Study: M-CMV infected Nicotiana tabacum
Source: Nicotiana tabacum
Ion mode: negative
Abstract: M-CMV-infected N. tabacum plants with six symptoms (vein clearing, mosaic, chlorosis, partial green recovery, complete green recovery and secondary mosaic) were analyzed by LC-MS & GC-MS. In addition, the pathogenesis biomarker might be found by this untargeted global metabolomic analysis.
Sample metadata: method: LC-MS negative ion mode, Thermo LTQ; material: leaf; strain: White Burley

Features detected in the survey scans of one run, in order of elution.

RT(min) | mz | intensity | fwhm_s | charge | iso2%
4.91 | 703.5 | 6.8e2 | 13 | - | -
4.92 | 607.3 | 4.9e3 | 2 | 1 | -
4.92 | 667.6 | 4.1e3 | 3 | 1 | -
4.92 | 768.4 | 2.7e3 | 3 | - | -
4.92 | 813.6 | 1.4e3 | 5 | 1 | -
4.92 | 805.5 | 1.1e3 | 8 | - | -
4.92 | 666.7 | 1.1e3 | 4 | - | -
4.92 | 647.4 | 1.1e3 | 4 | - | -
4.92 | 738.5 | 1.0e3 | 2 | - | -
4.92 | 876.8 | 9.0e2 | 3 | 1 | -
4.92 | 758.9 | 8.7e2 | 3 | - | -
4.92 | 937.6 | 7.2e2 | 11 | - | -
4.92 | 983.0 | 6.8e2 | 8 | - | -
4.92 | 663.5 | 6.3e2 | 5 | - | -
4.93 | 393.1 | 4.0e3 | 2 | 1 | -
4.93 | 705.4 | 1.2e3 | 4 | 1 | -
4.93 | 759.5 | 5.5e3 | 3 | 1 | -
4.93 | 801.3 | 5.0e3 | 2 | 1 | 20
4.93 | 858.8 | 4.6e3 | 3 | - | -
4.93 | 503.4 | 3.6e3 | 3 | 1 | -
4.93 | 628.4 | 2.7e3 | 2 | - | -
4.93 | 826.4 | 1.7e3 | 2 | 1 | -
4.93 | 649.5 | 1.2e3 | 5 | 1 | -
4.93 | 942.5 | 9.8e2 | 5 | - | -
4.93 | 326.8 | 8.9e2 | 2 | - | -
4.93 | 808.4 | 7.2e2 | 6 | - | -
4.93 | 525.3 | 7.0e2 | 4 | - | -
4.93 | 140.1 | 6.2e2 | 6 | - | -
4.94 | 321.2 | 2.7e3 | 2 | - | -
4.94 | 551.2 | 1.9e3 | 6 | 1 | 27
4.94 | 671.4 | 1.8e3 | 5 | - | -
4.94 | 334.7 | 1.1e3 | 3 | - | -
4.94 | 906.4 | 9.8e2 | 3 | - | -
4.94 | 338.3 | 8.8e2 | 9 | - | -
4.94 | 348.3 | 8.3e2 | 6 | - | -
4.94 | 369.3 | 7.6e2 | 5 | - | -
4.94 | 874.4 | 7.1e2 | 8 | - | -
4.94 | 462.4 | 6.6e2 | 3 | - | -
4.94 | 434.6 | 6.1e2 | 7 | - | -
4.94 | 465.3 | 5.9e2 | 14 | - | -
4.95 | 291.3 | 4.0e3 | 2 | - | -
4.95 | 715.3 | 3.4e3 | 5 | 1 | -
4.95 | 714.6 | 1.9e3 | 3 | - | -
4.95 | 743.4 | 1.5e3 | 6 | - | -
4.95 | 395.2 | 1.0e3 | 6 | - | -
4.95 | 238.3 | 9.4e2 | 7 | - | -
4.95 | 648.5 | 8.0e2 | 4 | - | -
4.95 | 617.4 | 7.0e2 | 6 | - | -
4.95 | 654.5 | 7.0e2 | 2 | - | -
4.95 | 431.4 | 6.8e2 | 8 | - | -
4.95 | 244.1 | 6.7e2 | 19 | - | -
4.96 | 943.5 | 1.6e3 | 3 | - | -
4.96 | 591.2 | 1.2e3 | 4 | - | -
4.96 | 286.8 | 1.1e3 | 9 | - | -
4.96 | 959.2 | 9.1e2 | 4 | - | -
4.96 | 354.5 | 6.7e2 | 5 | - | -
4.96 | 578.5 | 6.3e2 | 7 | - | -
4.96 | 411.4 | 6.2e2 | 2 | - | -
4.96 | 903.5 | 6.0e2 | 13 | - | -
4.97 | 973.5 | 2.4e3 | 2 | - | -
4.97 | 569.4 | 1.8e3 | 2 | - | -
4.97 | 314.6 | 9.2e2 | 15 | - | -
4.97 | 537.2 | 8.6e2 | 4 | - | -
4.97 | 621.3 | 8.4e2 | 5 | - | -
4.97 | 771.5 | 7.5e2 | 8 | - | -
4.97 | 663.3 | 6.0e2 | 3 | - | -
4.97 | 877.3 | 1.7e3 | 2 | - | -
4.97 | 379.2 | 1.2e3 | 6 | - | -
4.97 | 741.5 | 9.9e2 | 6 | - | -
4.97 | 523.4 | 9.8e2 | 4 | - | -
4.97 | 907.5 | 7.8e2 | 3 | - | -
4.98 | 697.3 | 2.3e3 | 4 | - | -
4.98 | 236.2 | 2.2e3 | 2 | - | -
4.98 | 371.2 | 1.3e3 | 14 | - | -
4.98 | 817.4 | 9.5e2 | 4 | - | -
4.98 | 336.4 | 9.1e2 | 5 | - | -
4.98 | 902.6 | 7.9e2 | 6 | - | -
4.98 | 794.4 | 6.8e2 | 3 | - | -
4.98 | 686.5 | 6.3e2 | 3 | - | -
4.98 | 474.5 | 6.2e2 | 3 | - | -
4.98 | 740.5 | 5.8e2 | 5 | - | -
4.99 | 307.2 | 2.8e3 | 2 | - | -
4.99 | 656.5 | 9.8e2 | 4 | - | -
4.99 | 237.1 | 8.7e2 | 12 | - | -
4.99 | 362.5 | 6.9e2 | 13 | - | -
4.99 | 657.4 | 6.8e2 | 3 | - | -
4.99 | 851.5 | 6.2e2 | 7 | - | -
4.99 | 710.6 | 6.1e2 | 8 | - | -
4.99 | 934.5 | 6.0e2 | 8 | - | -
5.00 | 323.3 | 2.7e3 | 2 | 1 | -
5.00 | 698.5 | 1.9e3 | 3 | - | -
5.00 | 372.4 | 1.1e3 | 4 | - | -
5.00 | 320.5 | 7.3e2 | 4 | - | -
5.00 | 748.5 | 6.4e2 | 7 | - | -
5.00 | 878.5 | 6.2e2 | 4 | - | -
5.00 | 792.2 | 6.0e2 | 4 | - | -
5.00 | 699.1 | 3.2e3 | 4 | - | -
5.00 | 118.2 | 2.0e3 | 10 | - | -
5.00 | 519.3 | 1.8e3 | 3 | - | -
5.00 | 370.4 | 9.1e2 | 7 | - | -
